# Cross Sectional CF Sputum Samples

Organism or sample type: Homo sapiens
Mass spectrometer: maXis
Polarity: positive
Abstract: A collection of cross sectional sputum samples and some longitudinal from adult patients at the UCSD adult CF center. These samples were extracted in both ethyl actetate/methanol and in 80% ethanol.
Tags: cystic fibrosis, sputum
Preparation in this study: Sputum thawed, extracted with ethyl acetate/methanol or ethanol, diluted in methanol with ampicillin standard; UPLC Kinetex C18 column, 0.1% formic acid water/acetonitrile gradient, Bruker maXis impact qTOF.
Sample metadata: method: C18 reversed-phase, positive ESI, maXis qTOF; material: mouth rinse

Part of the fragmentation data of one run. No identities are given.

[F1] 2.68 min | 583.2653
mz_values = [112.9788,115.0867,127.0843,147.0792,156.0834,198.1270,226.1056,244.1284,245.1263,246.2987,271.1163,302.1281,313.1350,323.1800,325.1299,359.1660,360.7086,404.8130,465.0352,470.9526,483.8656,496.2045,508.2438,518.7418,544.2301,557.2504,574.7598,580.2772]
intensity_values = [0.16,0.14,0.17,0.11,0.21,0.11,0.11,1.00,0.13,0.12,0.14,0.11,0.12,0.16,0.12,0.14,0.12,0.12,0.19,0.15,0.11,0.14,0.11,0.14,0.15,0.12,0.11,0.11]

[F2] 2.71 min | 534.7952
mz_values = [104.9251,126.0548,127.0863,129.1072,155.0805,156.0750,157.0849,195.1138,198.1438,221.1205,226.1534,227.0961,244.1294,245.1364,245.7468,247.1230,252.1326,253.1416,283.1717,372.1854,409.7316,457.7613,467.7055,470.7241,471.1469,477.2288,501.2344,526.2986]
intensity_values = [0.23,0.20,0.33,0.26,1.00,0.20,0.17,0.35,0.18,0.22,0.16,0.18,0.66,0.20,0.22,0.16,0.16,0.16,0.17,0.18,0.41,0.25,0.20,0.23,0.18,0.19,0.22,0.16]

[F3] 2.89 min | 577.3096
mz_values = [82.9505,127.0861,128.0892,155.0821,156.0839,198.1241,203.1020,213.1183,226.1174,252.1339,266.1119,283.1745,321.2024,341.1752,348.1826,352.1522,357.7057,403.2159,403.7241,405.7254,420.2236,451.7520,452.2495,452.7455,487.7634,500.2704,501.2921,549.3525]
intensity_values = [0.14,0.53,0.15,1.00,0.19,0.13,0.15,0.17,0.20,0.45,0.13,0.14,0.21,0.16,0.16,0.14,0.17,0.20,0.26,0.13,0.15,0.13,0.14,0.13,0.15,0.64,0.13,0.16]

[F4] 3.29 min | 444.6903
mz_values = [86.1030,88.0433,116.0547,117.0871,127.0900,133.0608,134.0700,136.0751,140.0673,142.0786,142.9451,148.0475,150.1179,159.0217,187.1100,202.0810,213.0576,229.1553,230.1560,231.0585,242.8943,264.9328,347.1522,365.1477,366.1277,394.1215,433.2119,439.2280]
intensity_values = [0.08,0.09,0.12,0.11,0.09,0.10,0.10,0.31,0.11,0.09,0.11,0.08,0.08,0.08,0.25,0.22,0.08,1.00,0.20,0.13,0.14,0.10,0.10,0.09,0.09,0.09,0.11,0.10]

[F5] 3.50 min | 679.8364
mz_values = [127.0901,191.0780,227.0961,231.0586,244.1283,245.1311,249.0832,260.7369,266.1574,267.1540,322.1588,323.1801,338.1108,349.1851,364.2968,365.1281,365.2421,477.0856,485.2354,496.9622,518.2486,541.7752,564.9826,604.6177,614.2977,617.0675,661.2676,671.8040]
intensity_values = [0.13,0.11,0.14,0.14,1.00,0.40,0.12,0.10,0.11,0.12,0.12,0.15,0.12,0.14,0.12,0.11,0.11,0.13,0.21,0.11,0.12,0.10,0.11,0.12,0.11,0.11,0.11,0.11]

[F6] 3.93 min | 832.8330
mz_values = [111.0453,132.1024,147.0791,156.8731,172.0712,183.1518,229.1531,230.1568,233.1542,256.1667,259.0670,265.1237,303.1136,313.1666,328.2205,340.1542,357.2081,361.8345,368.1464,455.1706,481.2497,486.7997,517.2487,554.6161,611.2097,644.6266,683.3740,754.2318]
intensity_values = [0.13,0.16,0.13,0.13,0.15,0.15,1.00,0.39,0.14,0.13,0.16,0.12,0.13,0.15,0.16,0.13,0.12,0.13,0.12,0.15,0.15,0.13,0.13,0.16,0.13,0.18,0.13,0.13]

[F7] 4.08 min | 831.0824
mz_values = [115.0845,116.0721,126.0541,136.0731,211.1474,226.1176,227.0871,244.1290,246.3112,271.8074,284.1761,286.1756,286.2149,287.1797,288.2218,289.1844,324.3640,375.1596,435.7562,438.2315,439.1115,470.1032,498.3413,503.3105,604.7056,691.4110,711.2312,736.0430]
intensity_values = [0.12,0.11,0.13,0.11,0.20,0.22,0.10,0.23,0.14,0.10,0.10,1.00,0.10,0.21,0.13,0.09,0.11,0.11,0.13,0.33,0.13,0.11,0.10,0.12,0.12,0.10,0.10,0.14]

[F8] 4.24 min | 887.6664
mz_values = [82.0748,183.1629,197.0403,213.1623,221.8546,227.1061,228.8763,229.1537,230.1587,340.1841,355.1610,356.1647,358.2141,366.1420,387.3517,415.2229,518.2538,523.3120,551.2695,565.3363,566.2786,583.3068,584.3087,636.0260,648.9149,839.9775,884.0453,885.5118]
intensity_values = [0.10,0.09,0.09,0.08,0.10,0.14,0.10,1.00,0.10,0.18,0.41,0.10,0.12,0.08,0.10,0.08,0.08,0.09,0.08,0.11,0.13,0.33,0.11,0.10,0.09,0.09,0.10,0.08]

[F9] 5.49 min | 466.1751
mz_values = [83.0503,99.0753,110.0191,141.0948,150.0593,169.0750,169.9783,177.0216,228.0525,229.1526,239.0370,240.0738,260.9935,271.7809,276.9902,280.9946,295.1099,304.8533,323.9844,337.0237,338.0296,361.1124,386.0608,393.0867,394.0826,394.0915,395.0887,411.0931]
intensity_values = [0.10,0.10,0.09,0.10,0.09,0.11,0.09,0.11,0.08,0.09,0.09,0.08,0.08,0.08,0.09,0.09,0.09,0.10,0.08,1.00,0.08,0.09,0.10,0.72,0.11,0.12,0.09,0.10]

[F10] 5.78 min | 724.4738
mz_values = [115.0398,122.0560,178.0282,184.0919,200.1552,230.1499,246.1365,308.1144,310.2724,352.9618,413.1791,420.2644,437.1927,438.1941,439.2058,440.1910,451.1735,476.0309,500.2957,501.9467,536.9183,547.0305,568.6172,595.0895,627.2320,667.1541,691.6357,712.9021]
intensity_values = [0.11,0.06,0.06,0.06,0.07,0.07,0.06,0.06,0.11,0.06,0.08,0.05,1.00,0.28,0.11,0.08,0.06,0.06,0.08,0.09,0.07,0.07,0.06,0.07,0.05,0.05,0.06,0.07]

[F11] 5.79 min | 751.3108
mz_values = [97.0674,116.9989,135.0039,160.0436,170.0173,173.0897,198.1186,231.0585,270.9756,335.1499,337.1061,338.1061,339.2017,339.2273,352.7900,381.0272,413.2034,432.7032,437.1907,438.1924,439.2051,491.9185,530.9423,533.0147,548.6168,593.8632,617.0574,652.0776]
intensity_values = [0.15,0.16,0.11,0.11,0.11,0.12,0.15,0.12,0.13,0.11,0.18,0.20,0.11,0.10,0.09,0.11,0.11,0.09,1.00,0.27,0.11,0.12,0.10,0.13,0.10,0.10,0.12,0.10]

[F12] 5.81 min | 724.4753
mz_values = [135.0016,144.9820,162.0491,178.9178,194.9555,273.9418,284.1895,305.1451,310.2713,312.2667,323.1407,337.0377,339.1541,365.3521,393.0882,437.1942,437.5204,438.1080,438.1961,439.7406,441.2036,441.9444,450.9666,478.8658,551.1666,586.1807,611.1656,689.3163]
intensity_values = [0.06,0.05,0.05,0.05,0.06,0.05,0.05,0.05,0.09,0.05,0.05,0.05,0.05,0.08,0.05,1.00,0.06,0.04,0.36,0.05,0.17,0.05,0.05,0.05,0.06,0.05,0.05,0.05]

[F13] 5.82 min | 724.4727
mz_values = [110.0691,118.1110,141.0665,235.9276,304.2844,308.0371,310.2722,310.3235,311.2780,312.2771,352.9772,364.8923,419.9993,436.9850,437.1922,437.2760,438.1953,438.9278,439.2107,441.1964,441.8898,442.2785,463.0094,478.2278,533.1337,556.0728,558.2970,623.2103]
intensity_values = [0.04,0.05,0.05,0.04,0.04,0.04,0.24,0.07,0.10,0.05,0.05,0.04,0.05,0.04,1.00,0.04,0.35,0.04,0.06,0.24,0.05,0.05,0.04,0.05,0.05,0.05,0.04,0.04]

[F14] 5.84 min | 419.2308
mz_values = [106.9547,108.0388,120.0895,145.1040,153.0597,161.0182,172.8333,175.0382,189.0302,189.0789,190.0337,203.0226,219.1766,221.1735,227.9624,245.0923,260.0244,264.0307,301.1568,305.9789,308.0060,310.2779,311.2732,322.3512,329.2403,352.0359,385.1980,417.2817]
intensity_values = [0.08,0.09,0.14,0.12,0.10,0.08,0.06,0.09,1.00,0.12,0.22,0.08,0.09,0.07,0.07,0.55,0.12,0.07,0.12,0.10,0.06,0.06,0.10,0.10,0.09,0.12,0.12,0.14]

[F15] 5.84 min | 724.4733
mz_values = [101.0718,120.0764,129.0494,155.0805,299.7346,310.2720,326.1707,332.0670,333.9243,344.9997,352.1516,356.9352,435.1774,437.1926,437.2468,438.1977,438.2783,439.1969,441.1998,442.2074,493.8379,504.9124,511.0550,517.1715,535.6933,544.2482,594.9193,610.0304]
intensity_values = [0.06,0.06,0.06,0.06,0.06,0.26,0.05,0.05,0.08,0.05,0.07,0.07,0.09,1.00,0.12,0.24,0.05,0.10,0.12,0.07,0.06,0.06,0.07,0.05,0.06,0.06,0.05,0.06]

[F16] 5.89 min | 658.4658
mz_values = [65.0165,82.9577,143.1185,157.0224,162.0479,191.1053,191.1603,198.8606,227.2517,244.2220,244.2632,244.3021,245.2659,246.2704,249.1551,298.9195,327.2378,332.9152,337.0338,355.2996,378.0449,407.3726,437.1909,438.1997,439.1995,518.8682,522.9697,569.0814]
intensity_values = [0.03,0.03,0.04,0.05,0.05,0.03,0.03,0.04,0.03,0.04,1.00,0.07,0.17,0.05,0.04,0.03,0.04,0.04,0.04,0.04,0.03,0.04,0.11,0.11,0.06,0.03,0.04,0.04]

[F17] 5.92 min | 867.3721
mz_values = [120.0874,172.0737,185.1317,211.1754,232.0506,246.9885,247.9611,267.0693,295.1509,405.8774,437.1929,437.2594,438.2077,449.2246,453.1662,454.1674,454.2292,455.1664,456.6749,477.9149,529.8843,536.1444,604.1089,622.7341,643.2845,732.0516,748.9833,848.3853]
intensity_values = [0.09,0.05,0.09,0.06,0.06,0.09,0.06,0.05,0.06,0.06,0.12,0.06,0.05,0.06,1.00,0.44,0.06,0.21,0.05,0.06,0.06,0.06,0.08,0.06,0.06,0.05,0.05,0.05]

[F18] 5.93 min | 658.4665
mz_values = [106.8684,135.0061,136.0730,138.0232,151.1450,162.0567,164.9340,176.0681,179.0135,184.1755,186.0769,233.0237,244.2620,245.2689,284.1592,343.2260,365.0101,393.0407,394.0082,430.0440,437.1895,438.2081,460.9457,485.1780,529.1159,590.9743,592.2895,603.2347]
intensity_values = [0.08,0.08,0.10,0.07,0.09,0.08,0.10,0.09,0.10,0.07,0.08,0.12,1.00,0.22,0.08,0.09,0.13,0.09,0.09,0.09,0.20,0.08,0.09,0.09,0.10,0.08,0.09,0.08]

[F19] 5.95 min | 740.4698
mz_values = [86.0955,125.0210,144.0620,153.0916,158.0154,176.0680,184.0675,196.0337,203.0225,244.8748,286.0925,325.2055,326.2701,327.2602,397.0271,399.0895,426.6537,437.1923,438.1941,440.2072,453.1854,473.1073,481.8818,492.1428,506.9691,523.0469,544.9393,597.1127]
intensity_values = [0.17,0.13,0.16,0.18,0.15,0.14,0.14,0.14,0.13,0.14,0.18,0.15,0.15,0.17,0.18,0.15,0.13,1.00,0.34,0.17,0.27,0.14,0.13,0.18,0.13,0.14,0.14,0.13]

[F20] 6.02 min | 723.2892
mz_values = [80.9530,170.0873,184.0733,252.7642,253.2068,259.3231,260.9422,285.8238,309.1096,309.2355,310.2666,311.1504,313.1737,335.2263,337.1034,337.2274,337.9835,338.1045,358.0517,400.3458,409.1764,410.1739,437.1917,438.1999,457.0830,497.4584,509.1427,686.0998]
intensity_values = [0.10,0.10,0.08,0.11,0.12,0.08,0.08,0.08,0.10,0.08,0.08,0.13,0.09,0.08,1.00,0.14,0.09,0.29,0.08,0.09,0.18,0.09,0.42,0.20,0.09,0.09,0.09,0.09]

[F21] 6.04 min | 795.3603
mz_values = [135.0049,136.0569,184.0755,211.0658,275.9558,298.0337,345.1662,348.1827,368.0321,368.9861,370.9553,381.2640,386.6589,386.9443,407.3051,409.1722,410.1823,411.1693,437.1963,438.1926,510.9836,549.2036,556.8094,583.0950,585.1369,607.1033,645.0306,719.8189]
intensity_values = [0.18,0.13,0.34,0.15,0.14,0.11,0.13,0.13,0.16,0.11,0.14,0.11,0.18,0.13,0.13,0.27,0.20,0.14,1.00,0.23,0.12,0.12,0.14,0.13,0.11,0.11,0.11,0.16]

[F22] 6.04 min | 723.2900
mz_values = [86.1030,135.0062,161.0133,179.0110,184.0721,196.0423,243.0524,304.9672,307.2148,309.2391,337.1075,338.1042,409.1738,416.9821,421.7818,437.1939,438.1982,440.2119,453.1561,472.0534,480.0078,550.8494,550.9194,578.5963,601.0741,638.1675,718.3796,723.3005]
intensity_values = [0.13,0.13,0.13,0.15,0.12,0.11,0.12,0.11,0.11,0.14,0.16,0.11,0.52,0.14,0.16,1.00,0.22,0.12,0.14,0.11,0.12,0.12,0.11,0.12,0.10,0.11,0.12,0.10]

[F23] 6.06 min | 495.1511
mz_values = [80.9511,127.0967,135.0246,152.9785,159.0767,165.0770,196.0171,209.9984,227.0480,239.1538,259.0893,288.3026,298.9470,303.1171,304.1249,337.0995,370.2662,384.1687,416.9413,436.5197,437.1914,437.2510,437.3259,438.1951,439.2028,439.2903,479.1933,480.1904]
intensity_values = [0.13,0.08,0.07,0.07,0.08,0.10,0.09,0.09,0.08,0.09,0.09,0.06,0.07,0.27,0.07,0.07,0.09,0.06,0.07,0.09,1.00,0.07,0.07,0.18,0.06,0.09,0.07,0.07]

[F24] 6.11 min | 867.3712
mz_values = [453.1671,453.2339,454.1719,455.1698]
intensity_values = [1.00,0.04,0.27,0.13]

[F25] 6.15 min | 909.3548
mz_values = [135.0131,237.2211,261.7842,311.2635,401.1218,415.1978,437.1939,437.2713,438.1952,440.7875,453.1602,466.2233,471.1596,488.3931,491.1345,495.1534,496.1823,496.2637,497.1439,498.2302,499.1559,500.2645,509.1499,510.1390,510.2198,566.3156,655.3813,889.3061]
intensity_values = [0.05,0.05,0.06,0.04,0.05,0.04,1.00,0.06,0.32,0.05,0.05,0.05,0.05,0.04,0.05,0.14,0.05,0.05,0.10,0.05,0.10,0.05,0.05,0.05,0.04,0.04,0.04,0.05]

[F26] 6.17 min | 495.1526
mz_values = [82.1161,84.9595,113.0007,125.0256,134.9969,135.0755,165.0362,177.7949,184.1270,193.0616,195.0402,229.0866,249.0612,259.0863,303.1135,311.2587,321.1961,330.0563,353.0627,383.0750,437.1939,437.4592,438.1971,439.1447,439.1906,439.2864,455.2065,461.2320]
intensity_values = [0.05,0.05,0.06,0.06,0.09,0.08,0.06,0.06,0.07,0.06,0.07,0.06,0.11,0.06,0.05,0.08,0.08,0.05,0.05,0.07,1.00,0.08,0.18,0.09,0.07,0.05,0.05,0.06]

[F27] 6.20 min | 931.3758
mz_values = [86.0974,202.0664,219.1031,242.1791,251.7475,260.8137,311.2698,430.7204,437.1973,438.1970,452.0393,489.1445,495.1541,495.1823,496.1910,513.1065,514.0931,514.6657,515.1816,516.1495,517.1733,517.2562,518.1741,519.1660,519.1990,717.1383,745.0768,776.8368]
intensity_values = [0.06,0.06,0.05,0.04,0.04,0.05,0.05,0.05,0.26,0.08,0.04,0.04,0.04,0.05,0.06,0.04,0.06,0.04,0.04,0.04,1.00,0.05,0.34,0.05,0.04,0.05,0.05,0.04]

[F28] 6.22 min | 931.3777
mz_values = [173.1266,177.1564,324.1739,326.1310,335.8559,350.8916,363.2611,415.2015,437.1917,438.1241,438.1922,439.2025,461.1119,476.7332,495.1837,497.1874,511.2436,515.1074,516.1786,516.3010,517.1696,518.1757,520.1876,520.2999,541.2979,603.5370,714.8558,742.9886]
intensity_values = [0.06,0.06,0.08,0.06,0.06,0.06,0.05,0.06,0.34,0.08,0.18,0.07,0.07,0.07,0.11,0.09,0.06,0.05,0.06,0.06,1.00,0.23,0.09,0.06,0.06,0.05,0.08,0.06]

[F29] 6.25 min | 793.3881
mz_values = [46.0318,95.0838,136.0822,151.0154,167.0366,178.1129,184.0735,185.0749,259.1436,268.2986,281.0045,284.3266,335.0368,354.3110,368.0050,393.8055,437.1941,438.1927,439.1996,477.1892,509.0391,513.1738,528.7636,605.5457,607.1761,709.8845,715.6588,775.9446]
intensity_values = [0.15,0.15,0.14,0.17,0.19,0.21,0.59,0.14,0.16,0.19,0.22,0.17,0.16,0.16,0.15,0.16,1.00,0.40,0.23,0.14,0.15,0.15,0.14,0.28,0.17,0.15,0.17,0.15]

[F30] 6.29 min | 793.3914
mz_values = [95.0838,96.0905,110.0753,123.1190,184.0724,224.0148,263.9564,282.1287,321.2101,375.1747,376.9673,379.1851,381.1335,381.2326,383.3354,404.8568,437.1938,438.1966,438.2873,441.1922,457.1167,489.4169,552.0112,576.9568,605.5469,606.5659,689.1802,702.0779]
intensity_values = [0.06,0.08,0.08,0.06,0.39,0.06,0.07,0.07,0.06,0.07,0.06,0.07,0.06,0.07,0.07,0.07,1.00,0.23,0.08,0.06,0.06,0.07,0.06,0.06,0.14,0.08,0.07,0.06]

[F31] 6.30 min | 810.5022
mz_values = [136.0011,168.9355,184.0796,281.1346,296.9260,310.0399,312.1085,316.3180,317.3244,331.1512,339.9157,341.9051,341.9602,375.0630,393.2495,394.1686,397.8555,437.2048,438.2026,450.4177,454.3456,569.0718,580.9843,603.2248,709.4980,715.0475,751.5204,772.0623]
intensity_values = [0.14,0.10,0.21,0.12,0.10,0.15,0.10,1.00,0.25,0.12,0.10,0.10,0.12,0.11,0.11,0.11,0.14,0.09,0.11,0.15,0.13,0.12,0.13,0.13,0.10,0.12,0.09,0.10]

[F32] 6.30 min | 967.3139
mz_values = [87.0537,134.9991,249.9339,331.1620,351.0706,361.7171,361.8570,399.9757,402.9910,437.1939,437.2530,438.1931,439.1908,457.1890,496.2838,511.1163,513.1165,514.1110,515.6762,548.0903,549.0878,551.1110,551.1662,553.2777,599.5296,795.3954,829.2362,957.6539]
intensity_values = [0.07,0.09,0.07,0.07,0.07,0.06,0.06,0.06,0.06,1.00,0.08,0.16,0.06,0.07,0.06,0.11,0.07,0.09,0.07,0.06,0.09,0.07,0.06,0.08,0.06,0.06,0.06,0.06]

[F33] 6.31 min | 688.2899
mz_values = [96.0788,133.0797,163.1085,202.9971,226.7725,271.1161,272.1496,272.2933,272.3416,276.0745,303.1169,306.0659,307.0578,308.2643,385.1707,415.2057,419.0384,436.9352,436.9809,437.1936,437.2755,438.1990,439.2011,441.2298,451.0508,468.1910,566.1639,609.1176]
intensity_values = [0.05,0.04,0.05,0.06,0.05,0.05,0.05,0.21,0.04,0.04,0.05,0.04,0.05,0.04,0.05,0.05,0.06,0.06,0.06,1.00,0.11,0.20,0.11,0.05,0.05,0.04,0.05,0.04]

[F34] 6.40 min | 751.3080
mz_values = [173.8333,184.0742,184.0974,255.1465,337.1044,338.1095,338.2964,339.2420,355.2437,415.2466,436.3124,437.1936,437.2584,438.1972,439.1978,489.1403]
intensity_values = [0.03,0.04,0.03,0.04,0.82,0.25,0.05,0.03,0.03,0.03,0.03,1.00,0.08,0.25,0.07,0.03]

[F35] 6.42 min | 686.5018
mz_values = [107.0864,116.9882,120.1615,135.0005,139.0270,140.9863,183.0254,261.1253,270.9723,272.2950,273.2985,300.9406,303.1379,310.8702,340.8733,350.4082,388.0752,415.2141,428.0308,437.1938,438.1952,449.1111,459.1893,543.0621,583.1622,600.0364,605.1742,668.2019]
intensity_values = [0.10,0.08,0.11,0.09,0.07,0.09,0.08,0.08,0.08,1.00,0.17,0.10,0.09,0.07,0.08,0.09,0.07,0.07,0.07,0.22,0.31,0.09,0.07,0.08,0.11,0.10,0.08,0.07]

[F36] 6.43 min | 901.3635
mz_values = [120.0887,135.0801,140.0673,155.0695,156.0849,173.0819,175.0568,200.0005,327.1555,337.0925,355.0639,379.0896,389.2275,437.1101,437.1930,437.9709,438.1955,439.2044,455.2066,466.1763,472.1701,485.1422,487.1508,489.1327,495.8814,606.1094,651.0680,901.3729]
intensity_values = [0.05,0.04,0.05,0.07,0.04,0.05,0.04,0.04,0.05,0.04,0.04,0.04,0.04,0.05,1.00,0.04,0.32,0.12,0.05,0.04,0.04,0.04,0.04,0.08,0.04,0.04,0.04,0.05]

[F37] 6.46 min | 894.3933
mz_values = [111.0432,119.0851,133.0671,135.0829,155.0669,195.0859,263.1240,280.8515,281.1391,282.1418,345.1569,376.9212,407.1018,415.2094,416.2098,417.2378,437.1923,437.2845,438.2007,439.2082,463.1638,464.1602,465.2152,479.2153,480.2019,519.1674,565.9987,715.1436]
intensity_values = [0.15,0.31,0.25,0.14,0.11,0.13,0.18,0.12,0.35,0.32,0.11,0.13,0.33,0.72,0.12,0.11,1.00,0.20,0.11,0.16,0.68,0.29,0.14,0.12,0.20,0.11,0.12,0.11]

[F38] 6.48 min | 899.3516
mz_values = [119.0875,184.0920,211.0428,218.2361,263.1209,268.9310,281.1582,319.0834,345.1515,370.9631,406.9398,415.2184,429.2821,437.1939,438.1953,439.1994,463.1511,464.1611,483.2621,485.1481,485.3536,486.1452,600.2947,685.0488,805.1938,812.5946,861.7966,867.3612]
intensity_values = [0.06,0.06,0.08,0.08,0.07,0.07,0.06,0.08,0.07,0.07,0.06,0.07,0.06,1.00,0.40,0.07,0.06,0.06,0.08,0.11,0.06,0.09,0.06,0.08,0.06,0.06,0.07,0.15]

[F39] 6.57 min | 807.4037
mz_values = [119.0830,123.0594,129.1036,146.9827,211.1148,243.0275,278.1196,296.1490,331.1151,331.1910,357.1494,359.2186,361.2694,367.8679,391.1823,392.1860,392.3277,393.2056,394.2164,430.7657,435.1793,437.1942,438.1985,439.2006,499.1844,548.9191,601.0249,752.5128]
intensity_values = [0.11,0.11,0.12,0.11,0.14,0.09,0.10,0.09,0.16,0.09,0.13,0.10,0.17,0.10,0.17,0.11,0.12,0.33,0.10,0.10,0.13,1.00,0.33,0.20,0.11,0.10,0.09,0.10]

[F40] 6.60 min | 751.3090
mz_values = [184.0739,185.0761,192.1952,211.1062,325.0123,335.1572,335.2809,337.1046,337.1857,339.2859,351.0596,406.1861,437.1318,437.1915,437.2500,438.1952,438.2630,438.3119,439.1995,446.8432,593.3449,614.5563,620.8655,627.0129,646.0760,685.7875,712.1750,749.6094]
intensity_values = [0.15,0.11,0.09,0.07,0.06,0.06,0.06,0.16,0.09,0.06,0.06,0.07,0.07,1.00,0.16,0.39,0.07,0.06,0.07,0.07,0.08,0.06,0.06,0.07,0.06,0.07,0.07,0.07]

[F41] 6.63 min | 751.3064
mz_values = [97.0634,135.0015,184.0873,265.1592,308.0340,322.9687,335.2516,337.1038,338.1042,338.2648,347.4077,356.1807,415.1977,416.2191,425.1728,437.1944,437.8582,438.1958,438.2498,439.1964,440.7664,440.8733,591.1531,605.5316,617.3040,627.0424,659.0707,747.6019]
intensity_values = [0.04,0.04,0.05,0.03,0.03,0.03,0.04,0.14,0.06,0.03,0.03,0.04,0.03,0.03,0.03,1.00,0.04,0.25,0.05,0.09,0.03,0.03,0.03,0.03,0.03,0.03,0.04,0.03]

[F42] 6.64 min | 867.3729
mz_values = [110.0753,140.0742,184.0728,238.1065,263.9207,279.1514,317.2002,334.8912,339.2928,364.1520,393.2021,394.6975,398.1647,437.1136,437.1913,438.1953,450.3246,453.1647,453.2589,454.1691,455.1687,467.0302,571.1838,571.9918,603.5078,605.5493,697.1456,812.5536]
intensity_values = [0.05,0.05,0.07,0.04,0.05,0.05,0.05,0.05,0.05,0.04,0.06,0.05,0.04,0.04,0.25,0.13,0.04,1.00,0.05,0.25,0.23,0.05,0.05,0.04,0.05,0.07,0.05,0.05]

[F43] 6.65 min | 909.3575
mz_values = [82.9431,98.9803,123.1167,319.1824,353.9293,415.2217,435.1770,436.1707,437.0181,437.1916,438.1953,439.2025,453.1583,490.0942,494.2442,495.1443,495.1767,495.2169,497.1511,567.0485,592.3472,595.1421,659.2745,733.1971,748.8631,768.5805,784.9689,797.0677]
intensity_values = [0.10,0.10,0.10,0.12,0.12,0.10,0.11,0.10,0.10,1.00,0.18,0.12,0.11,0.10,0.10,0.13,0.17,0.16,0.20,0.13,0.13,0.10,0.11,0.10,0.11,0.15,0.11,0.10]

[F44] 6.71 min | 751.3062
mz_values = [89.0627,93.0689,145.8208,185.0762,274.0633,295.0176,307.2912,308.9661,310.3129,317.9335,334.6730,337.1024,387.8047,409.1519,414.9869,418.8470,437.1874,438.1973,442.0109,461.2145,490.1384,504.9927,514.1695,679.1033,715.0048,724.9848,728.0765,748.6130]
intensity_values = [0.18,0.11,0.10,0.11,0.15,0.14,0.10,0.10,0.11,0.11,0.11,0.35,0.10,0.10,0.10,0.09,1.00,0.29,0.12,0.10,0.12,0.12,0.09,0.11,0.10,0.10,0.13,0.12]

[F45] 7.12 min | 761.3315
mz_values = [184.0725,218.1245,239.2370,245.2267,283.8344,290.9687,311.9999,321.1511,346.9893,362.1107,365.1368,391.9894,418.7742,419.1814,420.1869,421.1945,421.2328,424.8821,433.9529,444.0155,446.8559,456.8749,459.1595,530.9560,546.3237,577.5231,582.1036,724.1083]
intensity_values = [0.63,0.12,0.08,0.09,0.08,0.11,0.09,0.11,0.08,0.11,0.17,0.09,0.08,1.00,0.52,0.23,0.23,0.09,0.09,0.08,0.08,0.12,0.08,0.09,0.09,0.18,0.10,0.12]

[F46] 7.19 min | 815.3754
mz_values = [119.0879,120.0900,120.9667,168.0659,184.0742,186.0753,197.0483,204.0919,207.9999,254.2866,256.1603,263.1207,266.1313,298.3082,316.3195,397.1958,413.0255,419.1362,419.1793,419.2498,420.1846,421.1852,629.5438,631.5695,633.5760,634.6022,701.1779,812.6166]
intensity_values = [0.12,0.24,0.11,0.11,0.96,0.14,0.11,0.16,0.19,0.11,0.11,0.11,0.12,0.13,0.11,0.11,0.11,0.12,1.00,0.14,0.20,0.11,0.20,0.13,0.12,0.11,0.12,0.15]

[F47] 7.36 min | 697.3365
mz_values = [134.9983,175.8255,225.8753,245.9991,249.9968,261.9417,299.9687,301.1404,302.1485,308.8021,309.2808,320.0604,337.2675,342.0522,359.0227,370.2471,419.1810,420.1831,421.0796,421.1821,421.6877,422.1899,602.1805,677.7418,693.4742,694.4780,694.5975,695.4622]
intensity_values = [0.07,0.07,0.07,0.06,0.05,0.06,0.05,0.22,0.10,0.05,0.06,0.06,0.05,0.05,0.05,0.06,1.00,0.11,0.05,0.08,0.05,0.05,0.05,0.06,0.19,0.13,0.05,0.05]

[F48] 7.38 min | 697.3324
mz_values = [135.0038,135.0407,176.0628,206.8987,238.9908,248.0800,288.0832,301.1402,302.1475,308.1247,337.1104,337.4134,348.1157,393.1628,415.1247,418.8918,419.1813,419.2614,420.1855,420.2315,420.2682,421.1960,504.8722,524.0477,540.9975,636.0445,693.4763,694.4789]
intensity_values = [0.08,0.08,0.13,0.08,0.09,0.09,0.08,0.80,0.16,0.11,0.08,0.08,0.10,0.09,0.09,0.08,1.00,0.09,0.31,0.09,0.08,0.09,0.09,0.08,0.09,0.10,0.09,0.13]

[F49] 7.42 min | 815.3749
mz_values = [86.1002,107.9604,138.0619,146.9850,152.0016,167.0880,184.0726,184.1080,185.0749,190.0433,264.2634,274.0963,295.1680,357.0667,398.2046,418.3185,419.1820,419.3135,420.1841,421.1360,421.1938,421.2347,439.2317,463.0052,528.1880,628.5317,629.5477,631.5472]
intensity_values = [0.08,0.08,0.08,0.10,0.08,0.08,0.51,0.07,0.12,0.08,0.07,0.10,0.08,0.08,0.08,0.08,1.00,0.08,0.23,0.10,0.20,0.08,0.08,0.07,0.08,0.09,0.08,0.08]

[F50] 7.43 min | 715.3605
mz_values = [58.0899,119.0817,184.0730,204.0067,261.9900,282.7435,283.8208,294.8914,314.8750,318.8169,319.1662,319.2359,320.1669,321.1689,337.8738,344.0810,358.2322,370.7981,417.8226,419.1798,420.1837,554.8501,565.1428,589.0091,615.2511,641.7729,646.8896,650.4489]
intensity_values = [0.13,0.12,0.21,0.12,0.11,0.12,0.10,0.11,0.14,0.13,1.00,0.11,0.17,0.13,0.10,0.10,0.14,0.11,0.12,0.28,0.28,0.12,0.12,0.11,0.11,0.13,0.11,0.10]

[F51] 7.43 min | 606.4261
mz_values = [119.0852,133.0820,146.9851,162.0541,209.0690,211.1206,219.1325,241.7307,244.9962,299.0571,301.1371,303.9863,335.1861,337.1215,349.1328,360.9048,366.9192,371.1734,389.8746,395.3062,412.1613,419.1768,420.2112,493.1888,552.3477,563.4523,599.0529,606.4283]
intensity_values = [0.67,0.56,0.75,0.69,0.58,0.58,0.59,0.53,0.82,0.61,0.62,0.62,0.61,0.54,0.59,0.61,0.68,0.58,0.96,0.75,0.53,0.72,0.56,0.55,0.66,0.62,0.54,1.00]
